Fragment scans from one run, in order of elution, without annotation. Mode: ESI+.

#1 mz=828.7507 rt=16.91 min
116.9681 : 159
184.0731 : 109
195.0359 : 179
237.0826 : 151
284.3309 : 28
340.3934 : 23
592.6747 : 999
593.6780 : 160

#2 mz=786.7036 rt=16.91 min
57.0707 : 23
71.0862 : 20
86.0969 : 23
184.0731 : 156
284.3307 : 28
340.3931 : 24
592.6744 : 999
593.6777 : 164

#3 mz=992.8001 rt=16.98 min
85.1016 : 54
282.2787 : 999
283.2823 : 95
308.2943 : 846
309.2970 : 57
310.3099 : 963
311.3129 : 78
585.5228 : 98
587.5390 : 57
613.5542 : 120

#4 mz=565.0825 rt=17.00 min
116.9681 : 647
118.9836 : 40
134.9786 : 28
159.0148 : 29
184.8554 : 28
195.0359 : 999
268.9492 : 63
310.9964 : 56
329.0067 : 100
371.0539 : 657

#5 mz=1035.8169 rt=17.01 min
81.0704 : 30
91.0546 : 33
95.0859 : 40
308.2943 : 34
310.3098 : 999
311.3131 : 257
324.3257 : 39
341.3041 : 50
627.5334 : 153
628.5369 : 95

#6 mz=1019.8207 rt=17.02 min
85.1016 : 40
282.2785 : 138
283.2819 : 53
308.2942 : 999
309.2973 : 214
310.3097 : 409
311.3133 : 113
611.5393 : 41
613.5551 : 112
614.5579 : 73

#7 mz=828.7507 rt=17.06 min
116.9681 : 199
184.0733 : 52
195.0358 : 233
237.0825 : 137
284.3300 : 23
340.3928 : 26
592.6744 : 999
593.6777 : 173

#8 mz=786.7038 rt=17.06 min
57.0706 : 21
86.0970 : 38
116.9681 : 21
184.0731 : 219
195.0361 : 22
284.3308 : 25
592.6746 : 999
593.6776 : 164

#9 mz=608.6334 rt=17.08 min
57.0707 : 35
58.0659 : 631
71.0861 : 36
268.2993 : 302
296.3307 : 643
297.3345 : 45
340.3562 : 71
356.3514 : 81
590.6224 : 61
608.6296 : 999

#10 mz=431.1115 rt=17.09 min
116.9681 : 999
134.9785 : 66
152.9890 : 25
165.0907 : 41
195.0359 : 980
196.0395 : 21
237.0825 : 740
238.0854 : 26

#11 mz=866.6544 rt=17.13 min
67.0550 : 26
81.0704 : 49
83.0860 : 27
95.0861 : 52
104.1074 : 26
116.9680 : 45
195.0355 : 60
217.0177 : 676
672.6255 : 999
673.6284 : 196

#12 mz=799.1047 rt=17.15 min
86.0969 : 32
124.9997 : 23
184.0732 : 178
217.0177 : 999
218.0216 : 23
262.2527 : 29
264.2682 : 26
324.3250 : 35
393.0351 : 22
411.0465 : 260

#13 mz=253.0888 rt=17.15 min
59.0612 : 999
108.9268 : 730
116.9681 : 580
126.9371 : 101
132.9629 : 179
150.9560 : 45
168.9838 : 536
193.0027 : 36
195.0360 : 418
211.0303 : 76

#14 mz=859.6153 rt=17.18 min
81.0704 : 29
86.0969 : 71
95.0861 : 23
116.9681 : 667
124.9999 : 35
134.9785 : 24
184.0730 : 349
195.0358 : 999
196.0390 : 29
369.3509 : 26

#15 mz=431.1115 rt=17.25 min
116.9681 : 999
134.9783 : 62
152.9891 : 33
165.0909 : 42
195.0359 : 965
196.0391 : 26
237.0826 : 690
238.0851 : 33

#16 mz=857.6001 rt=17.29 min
60.0815 : 22
86.0971 : 22
116.9680 : 621
134.9784 : 25
152.9891 : 20
184.0731 : 148
195.0358 : 999

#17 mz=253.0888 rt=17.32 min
59.0612 : 999
108.9268 : 597
116.9681 : 523
126.9372 : 96
132.9629 : 153
150.9554 : 47
168.9838 : 427
193.0027 : 37
195.0360 : 416
211.0303 : 54

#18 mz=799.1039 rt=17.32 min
86.0971 : 22
184.0732 : 120
217.0177 : 999
218.0212 : 22
411.0464 : 248
500.3901 : 20

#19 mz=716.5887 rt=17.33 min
116.9681 : 713
134.9784 : 26
195.0359 : 999
196.0396 : 26
282.2788 : 153
337.2737 : 41

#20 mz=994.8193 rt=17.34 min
81.0704 : 44
86.0969 : 28
95.0859 : 41
184.0731 : 174
282.2786 : 170
308.2943 : 206
310.3099 : 999
311.3134 : 71
324.3257 : 92
587.5389 : 67

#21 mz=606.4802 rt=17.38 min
59.0611 : 138
71.0861 : 35
92.0213 : 30
116.9681 : 587
195.0359 : 999
217.0178 : 99
218.0211 : 41
268.2992 : 69
296.3315 : 54
412.4502 : 120

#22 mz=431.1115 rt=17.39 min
116.9681 : 929
134.9786 : 79
152.9891 : 46
165.0905 : 36
195.0360 : 999
196.0397 : 23
237.0826 : 821
238.0854 : 29

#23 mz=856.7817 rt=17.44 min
68.9682 : 45
71.0862 : 27
116.9680 : 177
184.0731 : 29
195.0359 : 198
237.0825 : 146
312.3615 : 24
340.3937 : 30
620.7057 : 999
621.7090 : 196

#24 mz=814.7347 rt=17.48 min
57.0707 : 27
68.9680 : 50
71.0862 : 27
86.0969 : 42
125.0000 : 26
184.0732 : 260
195.0361 : 28
312.3622 : 25
620.7061 : 999
621.7090 : 174

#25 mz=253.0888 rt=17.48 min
59.0612 : 999
108.9268 : 757
116.9681 : 585
126.9370 : 130
132.9630 : 182
150.9555 : 78
168.9838 : 521
193.0027 : 42
195.0359 : 434
211.0303 : 69

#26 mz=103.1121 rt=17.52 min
53.0031 : 290
58.0660 : 220
59.0498 : 116
60.0452 : 191
60.0532 : 93
60.0814 : 87
61.0292 : 999
72.0814 : 49
74.0971 : 600
92.0223 : 115

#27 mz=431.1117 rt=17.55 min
116.9681 : 943
134.9784 : 62
152.9891 : 27
195.0359 : 999
237.0826 : 673
238.0857 : 25

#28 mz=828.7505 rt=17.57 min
71.0862 : 73
81.0705 : 39
116.9681 : 106
184.0730 : 177
195.0360 : 120
237.0812 : 51
284.3308 : 112
340.3933 : 53
592.6749 : 999
593.6774 : 187

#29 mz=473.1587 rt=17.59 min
92.0228 : 51
116.9681 : 861
134.9785 : 85
195.0359 : 999
237.0824 : 886
238.0856 : 26
413.2649 : 70

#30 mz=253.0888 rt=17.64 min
59.0612 : 999
108.9268 : 691
116.9681 : 516
126.9371 : 120
132.9628 : 191
150.9555 : 48
168.9838 : 487
193.0028 : 28
195.0359 : 451
211.0313 : 55

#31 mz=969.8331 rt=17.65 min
79.0548 : 37
81.0705 : 49
86.0969 : 161
91.0547 : 44
92.0222 : 28
93.0702 : 32
95.0859 : 44
124.9999 : 102
184.0732 : 999
933.7511 : 29

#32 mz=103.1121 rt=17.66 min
53.0030 : 296
58.0659 : 259
59.0498 : 106
60.0452 : 214
60.0531 : 139
60.0815 : 66
61.0291 : 999
72.0815 : 39
74.0970 : 524
92.0198 : 40

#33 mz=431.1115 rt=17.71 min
116.9681 : 926
134.9784 : 72
152.9888 : 39
165.0906 : 25
195.0359 : 999
196.0390 : 24
237.0825 : 839
238.0858 : 24

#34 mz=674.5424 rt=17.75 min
57.0706 : 32
92.0240 : 30
116.9681 : 190
195.0359 : 272
292.3001 : 27
338.3781 : 126
352.3922 : 57
480.5133 : 999
481.5166 : 152

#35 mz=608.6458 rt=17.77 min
57.0707 : 49
59.0611 : 999
71.0861 : 45
85.1017 : 24
284.3302 : 24
285.3351 : 23
328.3206 : 56
550.5937 : 26

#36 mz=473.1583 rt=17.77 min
92.0228 : 68
116.9681 : 896
134.9787 : 97
152.9890 : 22
195.0360 : 999
237.0827 : 705
238.0857 : 21
413.2636 : 46

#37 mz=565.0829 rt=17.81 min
71.0862 : 31
116.9681 : 633
118.9836 : 38
184.8555 : 30
192.8973 : 30
195.0359 : 999
268.9490 : 69
310.9962 : 60
329.0068 : 92
371.0537 : 657

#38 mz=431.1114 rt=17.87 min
116.9681 : 919
134.9786 : 68
152.9884 : 32
165.0907 : 33
195.0359 : 999
196.0396 : 28
237.0826 : 712
238.0862 : 34

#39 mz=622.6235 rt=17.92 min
57.0708 : 107
58.0659 : 98
59.0612 : 999
71.0862 : 90
298.3102 : 115
322.3111 : 83
340.3217 : 68
352.3197 : 129
370.3313 : 63
604.6019 : 191

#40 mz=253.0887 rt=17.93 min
59.0612 : 999
108.9268 : 585
116.9681 : 467
126.9371 : 90
132.9628 : 146
150.9559 : 37
168.9838 : 454
193.0025 : 32
195.0359 : 454
211.0299 : 58

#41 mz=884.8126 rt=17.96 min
71.0862 : 24
72.0828 : 45
95.0859 : 23
116.9681 : 147
195.0358 : 168
237.0825 : 142
340.3928 : 54
648.7367 : 999
649.7401 : 177

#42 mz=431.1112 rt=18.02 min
92.0194 : 24
116.9681 : 844
134.9781 : 55
152.9890 : 25
195.0360 : 999
196.0392 : 21
237.0826 : 767
238.0860 : 26

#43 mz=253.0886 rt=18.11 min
59.0611 : 999
90.9161 : 47
108.9268 : 928
116.9681 : 585
126.9369 : 147
132.9629 : 245
150.9731 : 45
168.9837 : 628
195.0359 : 466
211.0303 : 83

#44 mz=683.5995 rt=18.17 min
55.0186 : 496
71.0862 : 34
73.0291 : 82
85.0654 : 26
89.0060 : 490
115.0214 : 291
143.0160 : 999
161.0264 : 94
413.3080 : 260
414.3103 : 26

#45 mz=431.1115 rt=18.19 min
116.9681 : 912
134.9784 : 66
152.9887 : 30
165.0907 : 25
195.0359 : 999
196.0390 : 28
237.0825 : 651
238.0858 : 25

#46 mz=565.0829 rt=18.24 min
116.9681 : 615
118.9838 : 34
159.0145 : 32
184.8559 : 29
195.0359 : 999
268.9495 : 67
310.9962 : 54
329.0069 : 103
371.0538 : 671
372.0569 : 37

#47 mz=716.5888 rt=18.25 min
58.0628 : 46
58.0658 : 55
71.0861 : 31
116.9681 : 635
195.0359 : 886
254.2846 : 30
282.3163 : 33
369.3506 : 38
522.5602 : 999
523.5637 : 187

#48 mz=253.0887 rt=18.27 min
59.0611 : 999
108.9267 : 529
116.9681 : 469
126.9370 : 99
132.9629 : 127
150.9557 : 35
150.9737 : 36
168.9837 : 392
195.0359 : 458
211.0302 : 40

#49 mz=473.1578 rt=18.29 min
92.0198 : 75
116.9681 : 835
134.9784 : 55
152.9888 : 31
195.0359 : 999
196.0399 : 22
237.0827 : 710
238.0855 : 34

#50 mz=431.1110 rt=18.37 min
92.0217 : 33
116.9681 : 919
134.9784 : 58
152.9888 : 35
195.0358 : 999
196.0392 : 21
237.0825 : 643
238.0853 : 28

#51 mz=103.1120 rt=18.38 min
53.0029 : 196
58.0658 : 148
59.0498 : 134
60.0451 : 258
60.0532 : 179
60.0816 : 65
61.0292 : 999
72.0815 : 65
74.0971 : 499
92.0233 : 277

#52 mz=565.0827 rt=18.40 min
116.9681 : 610
118.9836 : 33
184.8554 : 39
195.0359 : 999
268.9491 : 68
310.9968 : 73
329.0065 : 100
353.0432 : 32
371.0537 : 788
372.0575 : 41

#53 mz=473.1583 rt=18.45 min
92.0192 : 37
116.9681 : 969
134.9784 : 85
152.9888 : 36
195.0359 : 999
237.0825 : 742
238.0858 : 34

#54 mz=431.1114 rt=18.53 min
92.0202 : 28
116.9681 : 819
134.9785 : 53
152.9887 : 32
165.0908 : 30
195.0359 : 999
196.0398 : 23
237.0826 : 702
238.0865 : 24

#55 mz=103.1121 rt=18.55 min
53.0030 : 257
58.0658 : 211
59.0499 : 80
60.0451 : 182
60.0531 : 153
60.0816 : 73
61.0292 : 999
74.0970 : 448
81.0362 : 31
92.0207 : 175

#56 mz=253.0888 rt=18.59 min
59.0612 : 999
108.9268 : 439
116.9681 : 483
126.9369 : 64
132.9629 : 107
150.9560 : 32
168.9838 : 300
193.0035 : 27
195.0360 : 433
211.0312 : 37

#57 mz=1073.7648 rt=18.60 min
81.0704 : 38
95.0861 : 42
116.9680 : 61
195.0358 : 77
217.0176 : 321
577.5156 : 22
597.4833 : 27
601.5114 : 29
879.7393 : 999
880.7432 : 229

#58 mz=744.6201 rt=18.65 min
57.0707 : 32
58.0659 : 45
71.0862 : 36
116.9681 : 669
134.9786 : 26
195.0360 : 894
282.3148 : 54
296.3312 : 40
550.5919 : 999
551.5948 : 153

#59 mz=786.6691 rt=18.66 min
86.0969 : 55
116.9681 : 699
124.9994 : 24
134.9784 : 40
152.9889 : 25
184.0732 : 293
195.0359 : 999
237.0826 : 739
238.0855 : 20

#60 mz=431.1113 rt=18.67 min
116.9681 : 855
134.9784 : 56
152.9886 : 27
195.0359 : 999
237.0826 : 721
238.0861 : 30

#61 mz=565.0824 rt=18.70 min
116.9681 : 585
118.9836 : 41
159.0146 : 33
184.8554 : 32
195.0358 : 999
268.9494 : 60
310.9965 : 53
329.0071 : 99
371.0537 : 708
372.0583 : 32

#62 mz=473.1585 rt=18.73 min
116.9681 : 951
134.9786 : 71
152.9888 : 28
195.0358 : 999
196.0393 : 31
237.0824 : 726
413.2661 : 23

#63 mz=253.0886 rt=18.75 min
59.0611 : 999
108.9268 : 918
116.9681 : 554
126.9370 : 140
132.9629 : 205
150.9732 : 56
168.9837 : 719
193.0027 : 45
195.0360 : 410
211.0307 : 113

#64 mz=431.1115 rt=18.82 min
92.0221 : 26
116.9681 : 902
134.9783 : 59
152.9893 : 29
195.0359 : 999
196.0391 : 25
237.0826 : 779
238.0856 : 26

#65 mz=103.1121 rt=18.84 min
53.0030 : 342
58.0659 : 183
59.0499 : 168
60.0452 : 278
60.0532 : 156
60.0815 : 105
61.0292 : 999
72.0814 : 37
74.0971 : 500
92.0237 : 118

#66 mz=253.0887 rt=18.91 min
59.0611 : 999
92.0206 : 34
108.9267 : 537
116.9681 : 502
126.9372 : 94
132.9629 : 121
150.9561 : 27
168.9838 : 374
195.0358 : 416
211.0303 : 46

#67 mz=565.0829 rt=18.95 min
116.9681 : 616
118.9836 : 32
184.8559 : 30
195.0359 : 999
268.9495 : 68
310.9963 : 56
329.0062 : 86
353.0446 : 32
371.0538 : 609
372.0573 : 39

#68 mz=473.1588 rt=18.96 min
92.0248 : 28
116.9682 : 919
134.9784 : 69
152.9891 : 31
195.0360 : 999
196.0395 : 28
237.0827 : 761
238.0863 : 37

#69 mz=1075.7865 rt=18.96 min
95.0858 : 38
97.9746 : 50
217.0176 : 475
599.4988 : 53
881.7550 : 999
882.7584 : 232

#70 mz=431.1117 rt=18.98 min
116.9681 : 965
134.9783 : 59
152.9891 : 34
195.0359 : 999
237.0826 : 714
238.0864 : 21

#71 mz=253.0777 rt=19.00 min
59.0612 : 999
108.9268 : 979
116.9681 : 564
126.9370 : 145
132.9629 : 221
150.9558 : 47
150.9731 : 44
168.9838 : 788
195.0360 : 475
211.0307 : 93

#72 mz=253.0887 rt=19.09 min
59.0611 : 999
108.9267 : 353
116.9681 : 456
126.9372 : 63
132.9628 : 82
150.9554 : 39
168.9837 : 301
193.0035 : 42
195.0359 : 435
211.0303 : 41

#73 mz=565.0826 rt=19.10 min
116.9681 : 660
118.9837 : 49
134.9786 : 33
159.0145 : 33
184.8555 : 33
195.0358 : 999
268.9489 : 76
310.9966 : 65
329.0066 : 101
371.0537 : 692

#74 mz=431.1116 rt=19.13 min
116.9681 : 944
134.9786 : 66
152.9890 : 40
194.0519 : 38
195.0359 : 999
196.0390 : 23
237.0826 : 709
238.0859 : 26

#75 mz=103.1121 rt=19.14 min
53.0031 : 398
58.0659 : 136
59.0500 : 185
60.0451 : 220
60.0531 : 153
60.0816 : 51
61.0292 : 999
67.9900 : 27
74.0971 : 300
92.0219 : 98

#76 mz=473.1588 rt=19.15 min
116.9681 : 873
134.9783 : 58
152.9891 : 33
195.0359 : 999
196.0390 : 27
237.0826 : 775
238.0859 : 38

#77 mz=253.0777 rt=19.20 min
59.0612 : 794
108.9268 : 999
116.9682 : 441
126.9372 : 161
132.9629 : 187
150.9558 : 43
150.9734 : 51
168.9838 : 730
195.0360 : 355
211.0307 : 101

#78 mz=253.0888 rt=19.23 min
59.0612 : 877
90.9161 : 51
108.9268 : 999
116.9681 : 474
126.9371 : 183
132.9628 : 239
150.9731 : 48
168.9838 : 699
195.0359 : 372
211.0307 : 104

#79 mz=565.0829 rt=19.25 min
116.9681 : 581
118.9838 : 39
159.0146 : 31
184.8555 : 34
195.0359 : 999
268.9497 : 62
310.9963 : 63
329.0068 : 85
353.0427 : 28
371.0539 : 540

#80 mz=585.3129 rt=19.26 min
73.0290 : 43
116.9681 : 728
134.9784 : 32
195.0358 : 999

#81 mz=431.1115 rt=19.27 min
116.9681 : 901
134.9786 : 60
152.9889 : 26
195.0359 : 999
196.0390 : 23
237.0826 : 771
238.0864 : 34

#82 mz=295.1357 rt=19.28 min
59.0611 : 44
67.0549 : 29
81.0702 : 27
90.9771 : 86
95.0857 : 26
116.9681 : 774
134.9781 : 27
195.0361 : 999
237.0827 : 606
277.2154 : 70

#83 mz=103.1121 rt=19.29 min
53.0030 : 196
58.0658 : 225
59.0499 : 116
60.0452 : 242
60.0532 : 182
60.0815 : 86
61.0292 : 999
72.0815 : 93
74.0971 : 504
92.0222 : 181

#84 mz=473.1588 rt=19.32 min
116.9681 : 898
134.9785 : 65
152.9890 : 40
195.0360 : 999
196.0392 : 23
237.0826 : 736
238.0856 : 30

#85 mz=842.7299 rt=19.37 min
116.9681 : 608
134.9786 : 43
152.9885 : 29
195.0359 : 999
237.0826 : 737
238.0860 : 29

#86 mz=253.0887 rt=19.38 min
59.0611 : 813
108.9268 : 999
116.9681 : 494
126.9370 : 183
132.9629 : 215
150.9551 : 45
150.9735 : 42
168.9838 : 781
195.0359 : 370
211.0307 : 84

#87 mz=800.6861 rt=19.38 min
116.9681 : 527
184.0732 : 114
195.0359 : 831
217.0176 : 368
218.0210 : 132
282.3152 : 44
411.0462 : 78
412.0509 : 64
606.6537 : 999
607.6575 : 151

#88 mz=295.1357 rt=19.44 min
59.0611 : 56
69.0707 : 48
90.9770 : 129
92.0233 : 77
116.9681 : 839
134.9787 : 55
158.9638 : 48
195.0358 : 999
237.0826 : 573
277.2153 : 48

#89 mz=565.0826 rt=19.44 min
116.9681 : 585
118.9837 : 41
159.0152 : 29
184.8557 : 38
195.0358 : 999
268.9493 : 67
310.9959 : 51
329.0065 : 109
371.0537 : 772
372.0561 : 37

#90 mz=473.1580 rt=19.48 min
116.9681 : 907
134.9785 : 72
152.9890 : 40
195.0359 : 999
196.0393 : 23
237.0825 : 703
238.0855 : 34

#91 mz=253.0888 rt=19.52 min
59.0612 : 638
108.9268 : 999
116.9681 : 360
126.9370 : 141
132.9629 : 206
150.9734 : 58
168.9838 : 725
193.0028 : 42
195.0359 : 290
211.0306 : 84

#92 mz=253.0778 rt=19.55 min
59.0612 : 630
108.9268 : 999
116.9682 : 367
126.9371 : 167
132.9630 : 206
150.9553 : 36
150.9731 : 44
168.9838 : 700
195.0360 : 306
211.0308 : 92

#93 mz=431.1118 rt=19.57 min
116.9681 : 875
134.9782 : 64
152.9886 : 31
195.0358 : 999
196.0390 : 24
237.0825 : 766
238.0863 : 34

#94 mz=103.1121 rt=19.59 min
53.0030 : 379
58.0658 : 166
59.0499 : 163
60.0452 : 238
60.0533 : 151
60.0815 : 82
61.0292 : 999
67.9899 : 99
74.0971 : 482
92.0212 : 92

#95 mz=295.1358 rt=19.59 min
59.0611 : 34
90.9771 : 75
116.9681 : 746
134.9785 : 31
195.0361 : 999
237.0824 : 588
277.2157 : 59

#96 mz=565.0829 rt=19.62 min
116.9681 : 595
118.9837 : 46
159.0144 : 28
184.8556 : 32
195.0359 : 999
268.9491 : 71
310.9962 : 55
329.0066 : 103
353.0426 : 29
371.0538 : 630

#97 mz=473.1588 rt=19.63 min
116.9681 : 959
134.9785 : 55
152.9891 : 44
195.0359 : 999
196.0398 : 25
237.0826 : 782
238.0861 : 29

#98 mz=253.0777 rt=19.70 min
59.0611 : 738
90.9165 : 39
108.9268 : 999
116.9681 : 420
126.9371 : 175
132.9628 : 225
150.9734 : 44
168.9838 : 806
195.0359 : 334
211.0305 : 105

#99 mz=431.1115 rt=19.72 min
116.9680 : 895
134.9784 : 54
152.9885 : 30
195.0358 : 999
196.0399 : 20
237.0824 : 808
238.0859 : 31

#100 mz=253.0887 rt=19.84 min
59.0612 : 620
108.9268 : 999
116.9681 : 386
126.9370 : 171
132.9629 : 226
150.9554 : 36
150.9734 : 36
168.9838 : 765
195.0359 : 298
211.0305 : 95

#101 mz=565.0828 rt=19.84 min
116.9681 : 578
118.9837 : 36
159.0147 : 40
184.8556 : 31
195.0359 : 999
268.9495 : 65
310.9966 : 63
329.0067 : 97
371.0539 : 643
372.0582 : 28

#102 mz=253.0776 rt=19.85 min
59.0612 : 621
90.9164 : 44
108.9268 : 999
116.9681 : 349
126.9371 : 151
132.9629 : 219
150.9733 : 49
168.9838 : 773
195.0359 : 264
211.0305 : 114

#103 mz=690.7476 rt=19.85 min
57.0707 : 139
71.0862 : 95
85.1019 : 72
95.0863 : 50
338.3775 : 461
339.3832 : 52
352.3950 : 57
366.3727 : 119
369.3539 : 55
690.7401 : 999

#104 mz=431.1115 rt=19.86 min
116.9681 : 915
134.9786 : 53
152.9891 : 27
195.0359 : 999
196.0392 : 22
237.0826 : 705

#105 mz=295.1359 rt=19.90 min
59.0611 : 73
81.0705 : 24
90.9769 : 58
116.9681 : 731
134.9782 : 59
195.0359 : 999
196.0394 : 21
237.0827 : 725
238.0851 : 21
277.2162 : 57

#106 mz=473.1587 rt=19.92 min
116.9681 : 828
134.9785 : 65
152.9887 : 26
195.0359 : 999
196.0394 : 26
237.0827 : 664
238.0861 : 24

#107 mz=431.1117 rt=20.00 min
116.9681 : 877
134.9785 : 62
152.9888 : 36
195.0359 : 999
196.0393 : 23
237.0826 : 813

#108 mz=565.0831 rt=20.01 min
116.9681 : 633
118.9837 : 43
159.0148 : 35
184.8560 : 34
195.0359 : 999
268.9492 : 69
310.9963 : 54
329.0068 : 85
353.0449 : 31
371.0539 : 656

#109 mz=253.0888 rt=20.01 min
59.0612 : 549
90.9165 : 46
108.9268 : 999
116.9681 : 322
126.9371 : 147
132.9629 : 211
150.9731 : 35
168.9838 : 771
195.0360 : 212
211.0307 : 98

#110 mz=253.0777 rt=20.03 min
59.0612 : 517
90.9166 : 43
108.9268 : 999
116.9682 : 330
126.9371 : 181
132.9629 : 197
150.9732 : 38
168.9838 : 820
195.0360 : 242
211.0306 : 113

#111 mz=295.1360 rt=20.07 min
59.0611 : 73
81.0706 : 24
90.9773 : 23
92.0219 : 59
116.9681 : 819
134.9787 : 29
152.9888 : 23
195.0359 : 999
237.0825 : 556
277.2161 : 58

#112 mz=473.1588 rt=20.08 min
116.9681 : 825
134.9784 : 65
152.9888 : 36
195.0359 : 999
196.0392 : 24
237.0826 : 738
238.0864 : 31

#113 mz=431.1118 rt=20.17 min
116.9681 : 821
134.9782 : 58
152.9884 : 36
195.0360 : 999
196.0390 : 33
237.0826 : 895
238.0867 : 30

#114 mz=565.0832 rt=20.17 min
116.9681 : 592
118.9839 : 37
184.8561 : 46
195.0359 : 999
268.9493 : 73
310.9959 : 55
329.0065 : 87
353.0436 : 35
371.0537 : 725
372.0576 : 46

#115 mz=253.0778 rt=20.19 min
59.0612 : 480
90.9163 : 41
108.9268 : 999
116.9681 : 301
126.9370 : 185
132.9630 : 191
150.9733 : 51
168.9838 : 813
195.0360 : 218
211.0307 : 94

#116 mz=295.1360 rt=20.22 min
59.0611 : 50
67.0550 : 22
81.0702 : 24
90.9770 : 54
92.0229 : 48
116.9681 : 769
152.9888 : 46
195.0359 : 999
237.0826 : 715
277.2163 : 63

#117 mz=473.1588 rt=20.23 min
116.9681 : 710
134.9784 : 49
152.9889 : 31
195.0359 : 999
196.0398 : 25
237.0826 : 847
238.0860 : 36

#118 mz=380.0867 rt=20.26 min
89.0604 : 58
116.9680 : 737
186.0579 : 606
195.0359 : 999
225.9312 : 59
239.0002 : 61
301.3610 : 52
338.3431 : 47
364.7605 : 50
367.1349 : 62

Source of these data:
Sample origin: Homo sapiens
Acquired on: Q-Exactive MS
Study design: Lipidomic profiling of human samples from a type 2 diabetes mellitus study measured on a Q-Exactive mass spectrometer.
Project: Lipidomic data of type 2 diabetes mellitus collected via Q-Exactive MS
